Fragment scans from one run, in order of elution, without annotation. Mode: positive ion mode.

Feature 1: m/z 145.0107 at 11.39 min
intense [> 50 %] at m/z 133.9880 131.9897 121.9908.
moderate [15–50 %] at m/z 134.0107 132.0920 131.0963 123.9892 105.9876 103.9738.

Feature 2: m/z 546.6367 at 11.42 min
intense [> 50 %] at m/z 529.6151 528.6185.
moderate [15–50 %] at m/z 546.6328 544.6191 544.5615 543.6177 516.6143 481.4092 304.3263 277.1906 149.1656.
faint [≤ 15 %] at m/z 544.5291 543.5465 543.4996 530.6257 528.3206 517.6161 509.8821 482.5497 481.3667 473.9052 445.4568 425.4258 418.3448 345.3079 305.2293 304.3635 291.3619 252.3115 191.0289 177.1342 145.0160 135.1421 133.1112 121.1233 107.1058.

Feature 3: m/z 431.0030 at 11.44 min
intense [> 50 %] at m/z 158.9962.
moderate [15–50 %] at m/z 429.3736 371.3271 361.3103 347.2727 344.0421 321.2187 277.2417 161.0887.
faint [≤ 15 %] at m/z 429.4547 389.4261 389.3437 387.3471 374.3118 374.2694 373.3689 371.2719 369.2343 361.3368 347.2208 339.2593 290.2093 261.1616 251.1411 235.1802 205.1639 202.1841 197.1133 193.1180 189.1253 182.0887 174.1148 159.0263 151.1420 98.0823 79.9285.

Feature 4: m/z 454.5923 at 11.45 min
intense [> 50 %] at m/z 417.3379 399.3795 388.3506 387.2100 379.3270 356.2620 343.2856 341.3633 327.8991 327.2182 319.3236 317.1257 303.2479 301.2132 296.1325 290.2059 285.0747 282.1952 279.2438 275.2072 265.1938 251.1768 249.1955 244.9249 207.1759 203.1106 202.2560 200.2415 191.0215 180.2214 161.1695 123.1042.

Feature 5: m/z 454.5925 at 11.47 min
intense [> 50 %] at m/z 452.4442 444.1203 399.3262 394.3000 389.3263 388.6565 388.3857 385.3282 331.2807 321.1858 319.3513 309.2556 303.3301 291.2366 278.1561 275.2028 253.3178 253.1848 251.1839 227.0063 221.2018 215.2184 179.1524 172.1539 165.1389 137.1288 131.9962.

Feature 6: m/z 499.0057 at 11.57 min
intense [> 50 %] at m/z 226.9907 158.9898.
moderate [15–50 %] at m/z 496.9169 496.4151 402.2657 237.1414 232.8848 177.0676 172.1494.
faint [≤ 15 %] at m/z 497.5033 497.4537 497.3936 497.2349 461.4078 429.2593 387.3407 385.2634 366.2283 361.3500 351.2960 321.2354 317.3657 227.0324 226.1096 191.2181 191.1081 185.1404 137.0791 129.1707 123.0975.

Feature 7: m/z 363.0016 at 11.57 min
intense [> 50 %] at m/z 361.3312 361.2881 158.9896.
moderate [15–50 %] at m/z 361.2316 360.2574 326.2672 319.1767 317.2629 317.2274 316.2108 315.2842 305.2086 304.2878 303.2003 303.1778 301.1974 297.1809 296.2517 296.2003 294.2017 249.1544 237.1414 235.1807 235.1349 226.9885 219.1633 215.1654 207.1654 207.1253 194.1274 179.1750 177.0120 121.1202 59.0265.
faint [≤ 15 %] at m/z 271.2163 182.0202.

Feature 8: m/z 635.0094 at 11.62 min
intense [> 50 %] at m/z 226.9894.
moderate [15–50 %] at m/z 158.9902.
faint [≤ 15 %] at m/z 633.4887 633.4622 632.5617 631.6874 631.5745 631.5205 631.4855 605.4991 598.5106 572.5948 567.4293 520.4660 487.5465 437.3525 431.4162 391.3008 371.4283 363.9920 362.9926 360.2964 301.2585 294.9833 291.2551 237.2710 228.9977 227.9886 226.7424 193.1891 189.2012 181.1599 181.1143 177.2007 175.9866 127.1006.

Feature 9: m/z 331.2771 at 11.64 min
intense [> 50 %] at m/z 329.2596 328.2926 284.2967 272.1659 182.1367 148.1134 119.1030 109.1207 97.0824.
moderate [15–50 %] at m/z 271.1751 270.2090 233.1261 210.1192 193.1147 181.8977 151.8894 123.1467.

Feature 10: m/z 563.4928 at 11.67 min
intense [> 50 %] at m/z 226.9922 158.9919.
moderate [15–50 %] at m/z 561.5589 561.5120 561.4525 284.3448.
faint [≤ 15 %] at m/z 560.5808 544.3983 495.3589 474.4859 463.4081 459.4904 446.4532 443.3590 419.3555 399.3463 395.3588 375.3782 359.2844 335.2160 321.2219 317.3487 301.0645 293.0168 291.3192 277.2279 275.2899 270.3258 262.3029 221.1538 193.1190 159.9954 157.0109 135.1442 123.0682 122.1195.

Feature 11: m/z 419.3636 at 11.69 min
intense [> 50 %] at m/z 417.3722 417.3357 293.1890.
moderate [15–50 %] at m/z 417.4207 417.2986 403.3155 377.2616 366.7582 362.3082 360.2425 351.3036 349.2994 333.2975 333.2684 331.3019 330.1894 319.2372 293.2343 292.1786 291.2690 291.2098 280.1820 279.2116 265.1825 251.1714 237.1514 231.1411 219.1451 207.1371 202.1676 194.1295 177.1147 171.0979 161.1225 159.1352 147.0672.

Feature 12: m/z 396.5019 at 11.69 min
intense [> 50 %] at m/z 355.2430 308.3795 284.3476 281.1524.
moderate [15–50 %] at m/z 394.2729 329.2003 323.2076 321.2746 299.3692 298.3660 286.2415 266.3293 263.1315 261.1302 245.7885 227.9987 225.1345 223.1409 209.1089 203.0799 189.8932 179.1362 177.0855 165.1570 165.1217 159.1829 144.9483 137.1171 133.1268 130.1422 125.1545 124.1412 123.1055 114.1047 110.1342 102.1122.

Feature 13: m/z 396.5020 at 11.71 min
intense [> 50 %] at m/z 394.4116 298.3604 284.3393 219.1291 207.1294 95.1007.
moderate [15–50 %] at m/z 343.2039 337.2637 327.2288 323.2050 309.3757 308.3779 302.8359 294.3540 293.2355 291.2076 286.3438 280.3400 261.0995 256.1000 251.1645 247.1681 243.1572 235.1667 224.2739 223.9223 194.8837 192.0184 163.1011 147.0330 132.1203 111.0572 109.1192 107.0994 97.1164 63.0625.

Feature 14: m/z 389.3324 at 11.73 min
intense [> 50 %] at m/z 387.3036 341.2406 303.2071 272.0169 245.1591 189.0110 186.1385 176.1420 133.1255 111.0624.
moderate [15–50 %] at m/z 387.3532 379.2552 360.2878 346.3564 345.2897 335.1899 332.3245 329.2312 323.2043 321.1892 312.3860 277.1853 272.1942 267.1638 252.1708 251.1793 237.1845 233.1919 233.1433 231.8837 221.1599 195.1299 163.1000 149.1513 147.1284 123.0998.

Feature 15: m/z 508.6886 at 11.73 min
intense [> 50 %] at m/z 506.4706 506.4258 505.6123 505.4211 293.1835.
moderate [15–50 %] at m/z 505.5447 505.0193 493.9297 490.2693 474.4018 470.9010 466.1017 443.4297 399.3531 395.3340 392.3753 375.3078 373.2285 336.2730 331.9545 329.2980 319.1663 317.9797 285.3401 284.3504 281.1862 235.1321 177.0201 150.0910 99.0708.

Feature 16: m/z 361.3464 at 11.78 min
intense [> 50 %] at m/z 158.9900.
moderate [15–50 %] at m/z 359.3287 359.2664 353.1420 345.2495 315.2567 315.2073 304.2609 301.2202 295.1881 293.1733 289.2069 273.2205 261.1476 258.1680 252.8517 251.1833 251.1265 248.1641 248.0763 233.1405 233.1168 222.1327 199.1299 191.0927 189.0155 179.0235 159.9743 159.1245 149.0478 129.1130 125.0808 121.1345 109.0817 90.9922 85.9196.

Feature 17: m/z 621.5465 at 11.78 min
intense [> 50 %] at m/z 226.9883 216.9622.
moderate [15–50 %] at m/z 619.5900 619.4880 619.4118 619.3574 559.5114 557.5142 551.3979 549.4367 529.5214 520.6714 499.4967 493.4917 489.4674 484.1931 474.4668 447.4617 411.2663 406.3084 371.1668 369.2061 349.2664 335.2779 322.2287 294.2143 286.3537 286.0843 267.0442 236.1749 233.1441 195.1251 193.1176 141.1864 126.1606 97.1144.

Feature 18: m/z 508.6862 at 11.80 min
intense [> 50 %] at m/z 506.4232 505.4243.
moderate [15–50 %] at m/z 506.6198 505.5173 461.4165 443.4160 441.4106 379.2472 375.3192 337.2225 337.1275 335.2808 307.2777 307.2044 305.0696 303.1674 296.3272 293.2237 277.1885 275.2731 273.1535 264.1822 256.3060 240.1802 226.9895 225.1171 210.9904 185.1486 165.1143 165.0887 133.1277 125.1264 123.1373 123.0593.

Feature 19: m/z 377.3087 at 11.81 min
intense [> 50 %] at m/z 375.3701 375.3088 334.3048 235.1716.
moderate [15–50 %] at m/z 375.2181 360.3065 359.9515 357.2264 347.2859 331.3121 314.2637 307.2917 293.0027 289.3008 279.2036 273.1965 271.1803 267.1734 261.1917 249.1453 226.9965 221.1568 219.1839 207.1655 184.0992 183.0960 179.0970 174.9736 173.0464 165.1603 165.1194 139.0992 136.1439 122.1168 106.0810 101.0758.

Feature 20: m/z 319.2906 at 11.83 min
intense [> 50 %] at m/z 319.2885 317.2728 302.2728 299.2798 273.2111 260.2960 256.3228 251.2241 217.1464 215.1506 214.1882 207.1450 198.1631 197.1557 191.1183 185.0203 183.0465 153.1208 123.1107.
moderate [15–50 %] at m/z 317.2231 276.1967 275.2151 172.1665 158.9988.

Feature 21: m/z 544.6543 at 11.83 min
intense [> 50 %] at m/z 542.6084 541.9908 541.5927 541.4785 491.3844 487.5269 487.4012 457.5397 421.5150 416.4628 413.3045 374.3989 352.9133 351.2774 345.3227 335.3497 331.3014 320.3363 308.2509 277.2379 241.8238 236.1620 221.1656 193.0880 191.1494 182.0863 158.9972 153.1652 137.1307 137.0794 135.1057.
moderate [15–50 %] at m/z 488.5294.

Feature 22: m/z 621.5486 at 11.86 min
intense [> 50 %] at m/z 619.6334 619.5649 618.6194 227.0083.
moderate [15–50 %] at m/z 584.5242 555.5419 554.5524 520.7154 496.4561 484.4485 483.5508 472.5013 463.3688 442.9885 353.1066 351.3039 347.3604 327.3390 321.3275 321.2454 304.2796 291.2149 277.2179 276.1995 261.2087 228.0117 216.9712 203.2206 193.1338 177.1340 150.1803 137.0918 125.1626 125.1403 123.1488 123.0759.

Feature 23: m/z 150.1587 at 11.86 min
intense [> 50 %] at m/z 135.1363 134.1286 133.1051 121.1009 119.0893.
moderate [15–50 %] at m/z 148.1480 142.1578 133.9958 122.1084 120.1125 118.0947 118.0774 108.0932 106.0870 105.0807.
faint [≤ 15 %] at m/z 137.1710 104.0731.

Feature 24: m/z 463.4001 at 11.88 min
intense [> 50 %] at m/z 463.4009.
moderate [15–50 %] at m/z 461.4630 461.4265 461.3773 461.3264 443.4343 235.1754 158.9985 123.0636.
faint [≤ 15 %] at m/z 461.2715 430.3526 407.2786 401.3987 362.3364 333.2432 321.2434 320.2596 319.2238 317.2804 317.2460 301.7451 291.2951 284.9265 277.2051 270.3267 251.1862 245.2048 237.1635 217.1773 212.7880 208.1562 193.0896 189.0534 188.1077 137.0832 124.0681.

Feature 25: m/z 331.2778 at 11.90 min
intense [> 50 %] at m/z 331.2758.
moderate [15–50 %] at m/z 329.2584 303.2347 275.2253 274.1722 273.2140 252.8090 246.2760 245.2094 230.8666 211.1408 194.1771 193.1218 190.1268 159.1504 133.0533.
faint [≤ 15 %] at m/z 320.1642 268.3240 264.2251 247.0925 218.2303 186.1517 182.1273 162.1526 119.1036 109.1231.

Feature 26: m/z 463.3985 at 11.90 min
intense [> 50 %] at m/z 463.3932.
moderate [15–50 %] at m/z 461.4467 461.4092 461.3792 461.3376 391.4127 373.4088 307.2408 263.1770.
faint [≤ 15 %] at m/z 445.4088 395.2905 377.3761 375.3364 374.2545 371.2762 363.3636 361.3298 345.3020 334.2667 331.1951 277.1920 274.1359 249.2404 241.7712 221.1633 217.1643 215.1305 208.1780 207.1397 191.0638 181.1191 165.1188 158.9966 139.1367 125.0465 111.0256.

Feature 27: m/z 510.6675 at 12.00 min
intense [> 50 %] at m/z 510.6642 508.6811.
moderate [15–50 %] at m/z 508.4285 507.4296.
faint [≤ 15 %] at m/z 508.7919 496.9726 492.6696 477.5229 446.3830 443.3980 425.2918 423.5122 420.5027 370.9917 345.3465 334.2296 332.7176 295.1846 286.3568 247.0889 241.0491 219.9210 215.1680 210.2562 179.1016 174.0551 172.1555 165.1218 158.9965 123.1382 106.9713.

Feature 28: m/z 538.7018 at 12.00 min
intense [> 50 %] at m/z 538.6980 536.6820.
moderate [15–50 %] at m/z 536.7191 536.5174 536.4666 535.9393 535.4924 535.4457 497.5140 495.3537 488.3928 477.3794 452.4199 434.5197 425.4232 425.3164 419.3322 409.2686 399.3631 381.3415 365.2366 355.1994 321.2793 313.2986 256.3094 239.1718 216.9674 211.1693 200.9933 172.1487 158.9972 151.1770 125.0451 123.1426.

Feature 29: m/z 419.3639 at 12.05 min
intense [> 50 %] at m/z 417.3801 417.3373.
moderate [15–50 %] at m/z 417.4536 401.3904 401.2727 399.2776 365.2614 359.2914 358.2818 349.3065 331.3015 331.2109 321.2385 319.2865 307.2631 303.1945 293.1587 292.2869 291.2151 275.2491 261.2003 251.1781 249.1594 223.1431 215.0706 207.1726 207.1354 206.1197 175.0983 158.9961 147.1000 127.0607 123.1089 123.0611 121.0899 111.0982.

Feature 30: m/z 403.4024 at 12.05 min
intense [> 50 %] at m/z 401.3831 401.3396 345.2614 345.2338 278.0399 247.2316 197.1968.
moderate [15–50 %] at m/z 388.2934 379.2434 348.2582 347.2454 337.2880 333.2341 331.2616 327.2886 319.2473 317.2653 313.2407 305.2706 303.2611 301.2671 301.2325 299.1943 293.2234 289.2291 283.3153 278.2025 270.1478 265.0943 239.1798 235.1669 201.1237 199.0318 183.0270 120.1019 108.0769.

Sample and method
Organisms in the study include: Acropora, Porites
Instrument: maXis
Method: maXis qTOF positive mode
Material: coral or algae tissue disc
Transect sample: B
Setting: Malden island
Extract: 70% methanol
Title: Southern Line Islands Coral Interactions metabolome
